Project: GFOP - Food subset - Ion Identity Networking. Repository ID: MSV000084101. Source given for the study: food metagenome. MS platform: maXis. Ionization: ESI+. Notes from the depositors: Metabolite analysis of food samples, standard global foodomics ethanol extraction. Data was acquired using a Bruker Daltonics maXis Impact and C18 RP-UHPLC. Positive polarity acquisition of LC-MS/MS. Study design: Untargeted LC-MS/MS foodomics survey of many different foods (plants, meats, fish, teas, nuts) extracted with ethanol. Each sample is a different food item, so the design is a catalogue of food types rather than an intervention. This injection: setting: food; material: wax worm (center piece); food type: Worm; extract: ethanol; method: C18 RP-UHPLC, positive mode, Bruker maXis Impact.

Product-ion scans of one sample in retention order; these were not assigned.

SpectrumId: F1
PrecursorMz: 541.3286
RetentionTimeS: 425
mass_to_charge: [86.0978, 102.0557, 104.1086, 135.1207, 146.9814, 164.9922, 184.0736, 212.0555, 240.0992, 265.2518, 339.2169, 339.2895, 340.2923, 361.2708, 372.1885, 475.2148, 485.2651, 486.2655, 504.2828, 541.3251]
RelativeIntensity: [8, 3, 13, 4, 100, 9, 8, 5, 18, 3, 5, 100, 18, 3, 8, 5, 67, 14, 3, 10]

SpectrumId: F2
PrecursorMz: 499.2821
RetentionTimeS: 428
mass_to_charge: [120.9667, 184.0741, 194.9995, 210.9666, 228.9765, 308.9426, 339.2227, 339.2903, 340.2959, 364.9724, 379.2831, 419.1857, 441.2366, 457.2030, 459.2475, 460.2507, 475.2129, 476.2165, 477.2169, 493.2213]
RelativeIntensity: [4, 10, 11, 3, 8, 9, 6, 47, 9, 4, 6, 4, 10, 7, 100, 16, 87, 23, 5, 8]

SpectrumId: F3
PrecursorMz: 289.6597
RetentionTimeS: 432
mass_to_charge: [86.0978, 104.1065, 112.9918, 124.9997, 131.0007, 136.9314, 139.0314, 149.0146, 180.9554, 184.0737, 188.9257, 196.9337, 198.9657, 210.9679, 214.9367, 216.9788, 228.9798, 237.9945, 252.9537, 255.9990, 270.9677, 274.0135]
RelativeIntensity: [21, 35, 24, 27, 19, 13, 23, 13, 17, 100, 12, 22, 15, 18, 37, 20, 21, 14, 13, 45, 17, 13]

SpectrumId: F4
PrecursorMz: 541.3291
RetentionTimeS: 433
mass_to_charge: [86.0965, 104.1072, 146.9826, 339.2902, 340.2868, 475.2111, 485.2641, 486.2678, 504.2854, 504.3480, 505.3443, 511.7882, 541.3308]
RelativeIntensity: [4, 41, 15, 22, 3, 4, 100, 18, 3, 11, 3, 4, 5]

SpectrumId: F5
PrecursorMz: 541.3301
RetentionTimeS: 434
mass_to_charge: [86.0990, 104.1067, 146.9818, 184.0702, 339.2885, 340.2835, 485.2034, 485.2628, 486.2686]
RelativeIntensity: [8, 28, 22, 5, 13, 5, 5, 100, 11]

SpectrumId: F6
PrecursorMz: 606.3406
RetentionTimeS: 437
mass_to_charge: [142.0264, 143.0252, 172.0949, 220.0386, 243.0256, 286.0690, 287.0739, 321.2799, 447.3109]
RelativeIntensity: [100, 4, 4, 4, 10, 19, 3, 14, 4]

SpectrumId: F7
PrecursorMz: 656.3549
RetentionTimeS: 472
mass_to_charge: [120.9661, 138.9753, 145.9979, 164.0078, 167.0311, 265.0085, 266.0084, 308.0500, 349.3095, 533.3436, 613.3112, 614.3140, 629.2734, 656.3525]
RelativeIntensity: [44, 3, 12, 34, 9, 100, 8, 18, 5, 5, 47, 17, 3, 44]

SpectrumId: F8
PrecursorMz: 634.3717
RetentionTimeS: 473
mass_to_charge: [97.0283, 98.9847, 142.0261, 143.0291, 145.0502, 243.0259, 286.0684, 349.3101, 350.3133, 475.3414]
RelativeIntensity: [3, 7, 100, 3, 4, 6, 26, 17, 4, 4]

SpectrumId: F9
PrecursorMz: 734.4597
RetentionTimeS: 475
mass_to_charge: [98.9821, 123.0444, 127.0380, 142.0260, 184.0732, 243.0228, 268.0608, 286.0674, 287.0718, 431.3896, 432.3958, 575.4333]
RelativeIntensity: [6, 6, 5, 100, 24, 7, 3, 46, 6, 22, 11, 4]

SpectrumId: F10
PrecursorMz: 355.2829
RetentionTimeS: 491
mass_to_charge: [282.3127, 317.1768, 335.1892, 355.2810]
RelativeIntensity: [4, 4, 10, 100]

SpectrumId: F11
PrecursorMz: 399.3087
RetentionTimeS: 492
mass_to_charge: [175.0141, 176.0186, 184.0733, 231.0762, 287.1413, 337.2120, 399.3063]
RelativeIntensity: [43, 6, 7, 15, 5, 5, 100]

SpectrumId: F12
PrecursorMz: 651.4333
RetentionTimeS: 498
mass_to_charge: [97.1035, 124.1120, 152.1114, 170.1169, 184.0705, 226.1447, 244.1544, 245.1581, 310.3129, 341.3050, 510.4154, 511.4190, 512.4193, 651.4283]
RelativeIntensity: [5, 5, 4, 7, 6, 29, 46, 11, 3, 10, 100, 25, 8, 4]
